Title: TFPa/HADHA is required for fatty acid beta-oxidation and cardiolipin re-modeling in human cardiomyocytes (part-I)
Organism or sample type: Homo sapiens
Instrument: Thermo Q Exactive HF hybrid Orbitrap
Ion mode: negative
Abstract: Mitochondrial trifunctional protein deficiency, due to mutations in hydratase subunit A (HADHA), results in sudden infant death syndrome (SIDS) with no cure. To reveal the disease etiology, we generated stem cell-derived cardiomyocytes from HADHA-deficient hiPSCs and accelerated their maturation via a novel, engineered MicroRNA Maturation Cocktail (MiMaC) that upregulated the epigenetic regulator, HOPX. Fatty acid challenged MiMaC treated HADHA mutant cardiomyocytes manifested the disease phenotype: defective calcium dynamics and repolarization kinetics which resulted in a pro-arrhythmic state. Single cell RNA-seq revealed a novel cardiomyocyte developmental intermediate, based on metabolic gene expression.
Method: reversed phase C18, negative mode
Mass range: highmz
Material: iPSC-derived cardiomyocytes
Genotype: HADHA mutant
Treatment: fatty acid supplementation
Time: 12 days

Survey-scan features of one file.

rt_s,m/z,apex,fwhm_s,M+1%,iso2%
338,1516.118,3.7e4,1,-,-
338,1551.190,3.0e4,3,-,-
338,1662.158,2.3e4,2,66,-
338,1417.023,2.2e4,3,78,-
338,1356.944,2.2e4,5,56,-
338,1637.155,6.0e4,3,-,-
338,1606.174,5.3e4,2,-,-
338,1622.140,2.4e4,2,86,-
339,1557.160,4.9e4,2,-,-
339,1482.052,4.6e4,2,62,-
339,1434.090,3.8e4,2,91,52
339,1654.196,3.6e4,3,93,-
339,1464.105,3.1e4,2,35,-
339,1632.195,2.9e4,2,-,-
339,1667.238,2.2e4,2,78,54
339,1607.171,2.0e4,1,-,-
339,1601.174,2.0e4,2,119,-
339,1653.212,1.9e4,2,-,-
339,1683.231,1.9e4,2,-,-
339,1624.147,1.8e4,1,57,-
339,1596.123,2.4e4,2,-,-
339,1616.197,2.2e4,2,-,-
340,1566.094,2.4e4,3,125,-
340,1513.115,6.1e4,1,-,-
340,1618.136,3.2e4,3,84,-
340,1491.059,3.0e4,1,-,-
340,1393.857,2.7e4,4,98,-
340,1582.117,2.1e4,1,-,-
340,1261.817,1.8e4,3,-,-
340,1540.079,1.3e5,5,101,-
340,1592.120,9.1e4,3,73,-
340,1638.181,6.5e4,5,88,-
340,1613.176,5.6e4,6,-,-
340,1531.181,4.5e4,1,60,-
340,1576.122,4.2e4,3,92,-
340,1600.057,3.9e4,4,-,-
340,1590.108,3.0e4,2,-,-
340,1549.076,2.3e4,3,-,-
340,1474.060,1.8e4,3,-,-
340,1333.836,6.2e4,3,96,42
